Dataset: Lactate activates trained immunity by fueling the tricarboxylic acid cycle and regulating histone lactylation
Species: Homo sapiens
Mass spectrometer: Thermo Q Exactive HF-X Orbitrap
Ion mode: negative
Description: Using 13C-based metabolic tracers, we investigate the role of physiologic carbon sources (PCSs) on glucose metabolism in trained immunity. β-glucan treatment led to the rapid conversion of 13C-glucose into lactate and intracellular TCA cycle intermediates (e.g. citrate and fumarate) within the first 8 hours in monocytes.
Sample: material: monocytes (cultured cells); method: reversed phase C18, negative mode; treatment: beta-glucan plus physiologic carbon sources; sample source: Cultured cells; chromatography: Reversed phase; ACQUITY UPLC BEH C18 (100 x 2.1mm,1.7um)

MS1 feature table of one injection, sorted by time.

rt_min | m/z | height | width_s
13.15 | 236.988 | 1.9e4 | 18
13.15 | 158.953 | 1.3e4 | 16
13.16 | 112.986 | 7.0e4 | 7
13.16 | 138.988 | 1.4e4 | 45
13.16 | 240.868 | 1.3e4 | 13
13.16 | 288.950 | 9.8e3 | 17
13.17 | 310.888 | 1.0e4 | 16
13.17 | 390.834 | 9.5e3 | 7
13.18 | 266.940 | 3.7e4 | 20
13.18 | 318.849 | 3.1e4 | 51
13.18 | 315.849 | 2.2e4 | 52
13.18 | 379.910 | 1.4e4 | 31
13.18 | 288.073 | 8.6e3 | 47
13.18 | 350.884 | 8.0e3 | 12
13.19 | 112.052 | 1.4e5 | 4
13.19 | 88.988 | 9.2e4 | 20
13.19 | 188.963 | 5.4e4 | 17
13.19 | 174.947 | 5.0e4 | 21
13.19 | 316.848 | 2.4e4 | 51
13.19 | 312.850 | 2.0e4 | 41
13.19 | 218.895 | 1.1e4 | 20
13.19 | 80.965 | 9.6e3 | 16
13.20 | 146.939 | 4.5e4 | 17
13.20 | 232.911 | 1.5e4 | 17
13.22 | 94.981 | 1.1e5 | 13
13.22 | 252.925 | 1.1e4 | 16
13.23 | 140.987 | 5.7e4 | 21
13.24 | 96.970 | 1.1e5 | 10
13.24 | 320.851 | 1.2e4 | 39
13.24 | 234.914 | 1.2e4 | 19
13.24 | 278.862 | 9.0e3 | 14
13.25 | 208.935 | 9.2e4 | 14
13.25 | 173.958 | 5.3e4 | 12
13.25 | 257.925 | 1.3e4 | 47
13.27 | 219.963 | 7.9e3 | 14
13.28 | 112.986 | 5.9e4 | 5
13.28 | 124.008 | 3.9e4 | 32
13.28 | 200.953 | 7.6e3 | 18
13.29 | 439.877 | 7.8e3 | 24
13.30 | 259.921 | 9.8e3 | 37
13.31 | 96.960 | 8.6e4 | 4
13.31 | 145.051 | 1.3e4 | 6
13.32 | 275.936 | 1.4e4 | 43
13.32 | 234.922 | 7.3e3 | 37
13.33 | 94.981 | 1.4e5 | 13
13.33 | 380.906 | 2.3e4 | 38
13.33 | 317.849 | 1.3e4 | 43
13.33 | 277.932 | 1.2e4 | 41
13.34 | 112.052 | 1.2e5 | 5
13.34 | 335.903 | 3.7e4 | 41
13.34 | 292.892 | 3.5e4 | 57
13.34 | 233.925 | 9.6e3 | 65
13.35 | 112.986 | 5.6e4 | 17
13.35 | 440.873 | 1.2e4 | 32
13.37 | 336.899 | 1.5e5 | 41
13.37 | 208.935 | 1.1e5 | 12
13.37 | 96.960 | 7.0e4 | 3
13.38 | 112.052 | 1.4e5 | 8
13.38 | 218.964 | 7.4e4 | 92
13.38 | 101.025 | 3.6e4 | 44
13.38 | 278.931 | 2.1e4 | 36
13.38 | 244.960 | 8.5e3 | 37
13.40 | 75.009 | 1.2e5 | 20
13.41 | 396.866 | 1.5e4 | 35
13.41 | 145.051 | 1.2e4 | 6
13.42 | 314.848 | 1.3e4 | 50
13.43 | 216.965 | 7.9e3 | 32
13.44 | 174.962 | 9.3e3 | 20
13.45 | 144.067 | 2.4e4 | 71
13.47 | 187.942 | 4.9e4 | 70
13.47 | 146.962 | 4.8e4 | 27
13.49 | 208.935 | 1.2e5 | 6
13.49 | 126.031 | 3.4e4 | 28
13.50 | 96.970 | 6.0e4 | 2
13.50 | 310.903 | 2.5e4 | 56
13.51 | 474.843 | 1.0e4 | 31
13.51 | 200.953 | 9.0e3 | 4
13.51 | 154.948 | 1.4e5 | 57
13.53 | 96.970 | 6.7e4 | 7
13.54 | 88.988 | 7.4e4 | 41
13.54 | 76.970 | 2.1e4 | 34
13.55 | 94.981 | 1.5e5 | 11
13.57 | 96.960 | 4.6e4 | 28
13.58 | 146.939 | 9.7e4 | 25
13.58 | 288.937 | 8.8e3 | 44
13.59 | 96.970 | 6.3e4 | 8
13.59 | 156.895 | 7.4e3 | 5
13.60 | 112.052 | 1.2e5 | 9
13.61 | 75.009 | 1.3e5 | 6
13.61 | 288.986 | 1.3e4 | 92
13.63 | 174.962 | 9.8e3 | 69
13.67 | 112.052 | 1.1e5 | 4
13.67 | 173.958 | 6.0e4 | 29
13.70 | 112.986 | 5.4e4 | 10
13.70 | 76.970 | 1.9e4 | 4
13.71 | 94.981 | 1.3e5 | 11
13.72 | 112.052 | 1.0e5 | 2
13.72 | 101.025 | 3.8e4 | 12
13.74 | 76.970 | 1.9e4 | 3
13.76 | 112.052 | 1.0e5 | 2
13.76 | 75.009 | 1.2e5 | 6
13.76 | 173.958 | 5.8e4 | 5
13.76 | 140.987 | 5.4e4 | 4
13.77 | 190.929 | 6.5e4 | 34
13.78 | 145.051 | 1.2e4 | 6
13.79 | 112.052 | 1.1e5 | 3
13.79 | 200.954 | 7.8e3 | 5
13.84 | 75.009 | 1.3e5 | 10
13.84 | 76.970 | 1.8e4 | 8
13.85 | 112.052 | 1.1e5 | 5
13.85 | 173.958 | 5.4e4 | 6
13.86 | 140.987 | 5.5e4 | 6
13.86 | 145.051 | 1.3e4 | 6
13.87 | 112.986 | 5.3e4 | 9
13.89 | 101.025 | 4.0e4 | 16
13.91 | 94.981 | 1.4e5 | 6
13.91 | 142.051 | 3.1e4 | 47
13.93 | 122.025 | 5.0e4 | 14
13.94 | 173.958 | 5.4e4 | 31
13.96 | 112.052 | 1.1e5 | 3
13.98 | 145.051 | 1.1e4 | 4
14.00 | 208.935 | 1.1e5 | 21
14.02 | 112.986 | 5.2e4 | 8
14.02 | 94.981 | 1.3e5 | 13
14.02 | 112.052 | 1.1e5 | 8
14.04 | 76.970 | 1.9e4 | 36
14.07 | 145.051 | 1.4e4 | 6
14.07 | 138.988 | 1.2e4 | 36
14.07 | 211.932 | 7.4e3 | 38
14.09 | 112.986 | 5.4e4 | 3
14.09 | 122.025 | 5.4e4 | 14
14.12 | 102.949 | 3.5e4 | 50
14.12 | 200.954 | 7.8e3 | 26
14.12 | 190.929 | 8.4e4 | 26
14.18 | 75.009 | 1.1e5 | 5
14.19 | 145.051 | 1.2e4 | 3
14.21 | 154.948 | 1.2e5 | 14
14.21 | 101.025 | 3.6e4 | 10
14.23 | 138.988 | 1.0e4 | 4
14.28 | 112.986 | 5.5e4 | 6
14.29 | 208.935 | 1.1e5 | 13
14.30 | 102.949 | 4.1e4 | 7
14.31 | 75.009 | 1.3e5 | 4
14.31 | 122.025 | 5.5e4 | 9
14.31 | 112.986 | 5.0e4 | 22
14.35 | 146.962 | 5.4e4 | 5
14.36 | 75.009 | 1.3e5 | 2
14.36 | 140.987 | 5.7e4 | 16
14.37 | 167.057 | 1.5e4 | 86
14.39 | 145.051 | 1.3e4 | 9
14.41 | 102.949 | 3.9e4 | 8
14.41 | 101.025 | 3.7e4 | 18
14.46 | 140.987 | 4.7e4 | 2
14.46 | 145.051 | 1.1e4 | 4
14.47 | 94.981 | 1.3e5 | 7
14.47 | 112.052 | 1.1e5 | 17
14.47 | 146.962 | 5.0e4 | 13
14.47 | 102.949 | 3.6e4 | 2
14.48 | 190.929 | 9.3e4 | 15
14.48 | 167.057 | 1.4e4 | 14
14.49 | 75.009 | 1.2e5 | 5
14.54 | 146.939 | 1.5e5 | 55
14.54 | 122.025 | 5.3e4 | 7
14.54 | 145.051 | 1.3e4 | 8
14.56 | 140.987 | 4.8e4 | 2
14.56 | 173.958 | 4.6e4 | 28
14.59 | 112.052 | 1.1e5 | 7
14.59 | 190.929 | 1.0e5 | 13
14.63 | 145.051 | 1.1e4 | 2
14.64 | 146.939 | 1.6e5 | 13
14.64 | 75.009 | 1.5e5 | 11
14.64 | 208.935 | 1.0e5 | 19
14.64 | 122.025 | 5.5e4 | 8
14.64 | 102.949 | 4.3e4 | 7
14.64 | 161.046 | 3.8e4 | 14
14.65 | 140.987 | 5.5e4 | 7
14.67 | 145.051 | 1.1e4 | 2
14.68 | 112.986 | 4.8e4 | 2
14.69 | 145.051 | 1.2e4 | 4
14.76 | 94.981 | 1.1e5 | 6
14.77 | 102.949 | 4.2e4 | 4
14.77 | 75.009 | 1.3e5 | 5
14.79 | 112.052 | 1.1e5 | 8
14.79 | 102.949 | 3.8e4 | 2
14.79 | 145.051 | 1.3e4 | 8
14.80 | 94.981 | 1.2e5 | 11
14.81 | 76.970 | 1.8e4 | 22
14.84 | 101.025 | 4.2e4 | 20
14.85 | 190.929 | 1.0e5 | 13
14.86 | 112.052 | 1.0e5 | 2
14.87 | 122.025 | 5.7e4 | 13
14.87 | 102.949 | 4.2e4 | 8
14.87 | 161.046 | 3.6e4 | 9
14.88 | 146.939 | 1.6e5 | 7
14.93 | 112.986 | 5.2e4 | 18
14.94 | 75.009 | 1.3e5 | 9
14.96 | 146.939 | 1.6e5 | 2
